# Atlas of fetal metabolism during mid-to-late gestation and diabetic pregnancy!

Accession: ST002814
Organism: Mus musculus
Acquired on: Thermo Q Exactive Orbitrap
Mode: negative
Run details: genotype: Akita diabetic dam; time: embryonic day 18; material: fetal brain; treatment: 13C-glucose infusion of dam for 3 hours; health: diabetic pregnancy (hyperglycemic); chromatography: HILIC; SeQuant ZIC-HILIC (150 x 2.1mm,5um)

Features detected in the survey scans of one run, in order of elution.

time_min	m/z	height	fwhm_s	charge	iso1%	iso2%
4.06	165.068	2.3e4	28	-	-	-
4.06	434.088	1.7e4	13	-	-	-
4.11	178.017	2.1e5	35	-	-	-
4.11	92.041	1.6e5	16	-	-	-
4.11	296.099	1.3e5	41	-	-	-
4.11	182.936	1.2e5	88	-	-	-
4.11	440.097	1.1e5	28	-	-	-
4.11	111.006	1.0e5	31	-	-	-
4.11	135.044	7.7e4	38	-	-	-
4.11	90.034	7.6e4	19	-	-	-
4.11	286.067	6.7e4	38	-	-	-
4.11	509.112	5.4e4	22	-	-	-
4.11	430.122	4.8e4	22	-	-	-
4.11	338.036	4.7e4	38	-	-	-
4.11	164.095	4.6e4	19	-	-	-
4.11	279.067	4.5e4	32	-	-	-
4.11	164.127	4.4e4	31	-	-	-
4.11	184.932	4.0e4	88	-	-	-
4.11	246.081	3.4e4	35	-	-	-
4.11	437.151	3.2e4	16	-	-	-
4.11	292.140	2.7e4	44	-	-	-
4.11	341.038	2.4e4	25	-	-	-
4.11	455.055	2.3e4	16	-	-	-
4.11	316.120	1.9e4	19	-	-	-
4.11	124.006	1.9e4	35	-	-	-
4.16	350.108	9.7e4	41	-	-	-
4.16	305.036	6.8e4	25	-	-	-
4.16	460.156	5.0e4	35	-	-	-
4.16	348.068	4.4e4	32	-	-	-
4.16	152.034	3.9e4	292	-	-	-
4.16	394.091	3.4e4	50	-	-	-
4.16	422.086	3.0e4	22	-	-	-
4.16	301.140	3.0e4	44	-	-	-
4.16	327.084	2.8e4	41	-	-	-
4.16	204.032	2.7e4	31	-	-	-
4.16	72.992	2.1e4	41	-	-	-
4.21	454.149	2.3e5	28	1	20	-
4.21	92.039	7.9e4	29	-	-	-
4.21	328.045	7.2e4	38	-	-	-
4.21	233.083	5.8e4	29	-	-	-
4.21	476.130	5.5e4	28	-	-	-
4.21	309.033	5.1e4	28	-	-	-
4.21	197.031	5.0e4	31	-	-	-
4.21	411.108	5.0e4	41	-	-	-
4.21	187.068	4.4e4	22	-	-	-
4.21	281.018	4.3e4	28	-	-	-
4.21	336.103	3.9e4	16	-	-	-
4.21	150.022	3.5e4	38	-	-	-
4.21	271.057	3.0e4	22	-	-	-
4.21	235.082	2.9e4	28	-	-	-
4.21	381.005	2.8e4	28	-	-	-
4.21	167.053	2.6e4	200	-	-	-
4.27	87.007	2.3e5	35	-	-	-
4.27	193.061	2.3e5	29	-	-	-
4.27	341.079	2.1e5	28	1	26	-
4.27	188.051	1.6e5	29	-	-	-
4.27	183.029	1.2e5	19	-	-	-
4.27	182.991	1.1e5	38	-	-	-
4.27	111.049	1.1e5	35	-	-	-
4.27	115.019	1.1e5	32	-	-	-
4.27	425.012	9.7e4	38	-	-	-
4.27	401.081	9.3e4	22	-	-	-
4.27	93.034	8.4e4	28	-	-	-
4.27	340.083	6.7e4	25	-	-	-
4.27	111.015	5.8e4	31	-	-	-
4.27	179.055	5.3e4	35	-	-	-
4.27	344.089	5.1e4	28	-	-	-
4.27	185.027	4.2e4	22	-	-	-
4.27	88.011	4.1e4	19	-	-	-
4.27	133.030	4.0e4	38	-	-	-
4.27	280.042	3.9e4	32	-	-	-
4.27	111.035	3.3e4	32	-	-	-
4.27	224.082	2.6e4	136	-	-	-
4.27	432.104	2.3e4	22	-	-	-
4.32	92.045	1.5e5	19	-	-	-
4.32	190.058	6.2e4	25	-	-	-
4.32	92.038	6.0e4	25	-	-	-
4.32	88.953	5.4e4	35	-	-	-
4.32	174.040	4.7e4	38	-	-	-
4.32	187.012	4.6e4	22	-	-	-
4.32	89.068	4.6e4	32	-	-	-
4.32	187.109	4.5e4	16	-	-	-
4.32	88.978	4.4e4	25	-	-	-
4.32	322.091	4.4e4	13	-	-	-
4.32	74.023	3.9e4	35	-	-	-
4.32	88.934	3.6e4	28	-	-	-
4.32	96.983	3.4e4	63	-	-	-
4.32	266.047	3.2e4	38	-	-	-
4.32	110.023	3.1e4	54	-	-	-
4.32	365.045	2.8e4	28	-	-	-
4.32	300.110	2.6e4	13	-	-	-
4.32	107.049	1.8e4	32	-	-	-
4.37	435.088	1.9e5	38	1	24	-
4.37	270.975	1.6e5	25	-	-	-
4.37	413.167	1.5e5	38	1	26	-
4.37	223.038	1.4e5	29	-	-	-
4.37	333.093	1.4e5	25	1	27	-
4.37	346.118	1.2e5	32	-	-	-
4.37	437.066	1.1e5	28	1	31	-
4.37	111.031	1.1e5	38	-	-	-
4.37	390.114	1.0e5	19	-	-	-
4.37	73.028	1.0e5	89	-	-	-
4.37	481.193	1.0e5	38	1	35	-
4.37	281.035	9.9e4	38	-	-	-
4.37	217.034	9.1e4	25	-	-	-
4.37	192.066	8.8e4	29	-	-	-
4.37	434.075	7.8e4	38	-	-	-
4.37	287.989	7.8e4	29	-	-	-
4.37	201.057	7.4e4	29	-	-	-
4.37	293.051	7.3e4	22	-	-	-
4.37	188.060	6.7e4	25	-	-	-
4.37	291.995	6.4e4	32	-	-	-
4.37	190.006	5.3e4	63	-	-	-
4.37	278.070	4.7e4	38	-	-	-
4.37	192.997	4.6e4	32	-	-	-
4.37	162.022	4.4e4	29	-	-	-
4.37	415.065	4.1e4	38	-	-	-
4.37	136.027	3.9e4	38	-	-	-
4.37	92.019	3.8e4	19	-	-	-
4.37	173.044	2.6e4	152	-	-	-
4.37	436.070	2.3e4	13	-	-	-
4.37	203.103	2.1e4	44	-	-	-
4.37	253.217	2.0e4	73	-	-	-
4.42	226.082	1.5e5	32	-	-	-
4.42	130.071	1.3e5	10	-	-	-
4.42	130.080	1.1e5	19	-	-	-
4.42	115.002	9.1e4	19	-	-	-
4.42	182.938	8.4e4	22	-	-	-
4.42	324.074	4.9e4	29	-	-	-
4.42	197.004	4.8e4	22	-	-	-
4.42	269.979	4.7e4	22	-	-	-
4.42	99.007	3.8e4	54	-	-	-
4.42	362.120	3.4e4	35	-	-	-
4.42	343.062	3.1e4	32	-	-	-
4.42	366.962	3.0e4	25	-	-	-
4.42	94.969	2.9e4	91	-	-	-
4.42	191.070	2.9e4	25	-	-	-
4.42	94.989	2.8e4	63	-	-	-
4.42	135.047	2.7e4	16	-	-	-
4.42	219.013	1.8e4	29	-	-	-
4.48	157.012	1.9e5	32	-	-	-
4.48	130.101	1.9e5	26	-	-	-
4.48	130.069	1.8e5	19	-	-	-
4.48	92.056	1.8e5	26	-	-	-
4.48	451.146	1.2e5	19	-	-	-
4.48	339.049	8.8e4	16	-	-	-
4.48	193.070	7.7e4	29	-	-	-
4.48	288.107	3.7e4	16	-	-	-
4.48	323.064	3.3e4	13	-	-	-
4.48	186.974	2.9e4	25	-	-	-
4.48	118.029	2.6e4	25	-	-	-
4.48	173.956	2.2e4	26	-	-	-
4.53	207.076	2.0e5	26	-	-	-
4.53	461.151	1.2e5	19	1	42	28
4.53	116.927	9.9e4	19	-	-	-
4.53	132.090	7.6e4	35	-	-	-
4.53	298.989	5.2e4	29	-	-	-
4.53	304.052	4.6e4	19	-	-	-
4.53	211.008	3.5e4	29	-	-	-
4.53	464.161	3.4e4	13	-	-	-
4.53	149.055	3.0e4	23	-	-	-
4.53	132.093	2.7e4	32	-	-	-
4.53	185.044	2.4e4	41	-	-	-
4.53	226.028	2.0e4	16	-	-	-
4.53	112.039	1.7e4	54	-	-	-
4.59	169.016	1.9e5	22	-	-	-
4.59	130.126	1.7e5	26	-	-	-
4.59	130.040	1.6e5	13	-	-	-
4.59	90.050	1.0e5	16	-	-	-
4.59	140.070	7.3e4	175	-	-	-
4.59	302.000	7.1e4	38	-	-	-
4.59	231.098	5.7e4	38	-	-	-
4.59	130.106	4.4e4	29	-	-	-
4.59	325.966	4.4e4	19	-	-	-
4.59	242.103	4.1e4	51	-	-	-
4.59	144.044	3.3e4	26	-	-	-
4.59	298.023	3.3e4	19	-	-	-
4.59	182.951	3.1e4	13	-	-	-
4.59	276.017	3.0e4	26	-	-	-
4.59	153.001	3.0e4	22	-	-	-
4.59	343.115	2.3e4	13	-	-	-
4.59	226.074	2.2e4	16	-	-	-
4.59	240.143	2.2e4	48	-	-	-
4.59	235.039	2.0e4	19	-	-	-
4.59	160.124	1.9e4	22	-	-	-
4.64	119.034	2.2e5	54	-	-	-
4.64	322.113	1.4e5	32	1	14	-
4.64	202.107	1.3e5	38	-	-	-
4.64	130.091	1.2e5	38	-	-	-
4.64	115.002	8.5e4	38	-	-	-
4.64	130.090	6.6e4	38	-	-	-
4.64	131.083	6.2e4	32	-	-	-
4.64	79.956	6.0e4	60	-	-	-
4.64	370.091	4.7e4	16	-	-	-
4.64	348.090	4.7e4	26	-	-	-
4.64	158.081	4.1e4	45	-	-	-
4.64	152.007	3.9e4	16	-	-	-
4.64	342.013	3.2e4	19	-	-	-
4.64	363.089	3.1e4	19	-	-	-
4.64	305.136	3.0e4	26	-	-	-
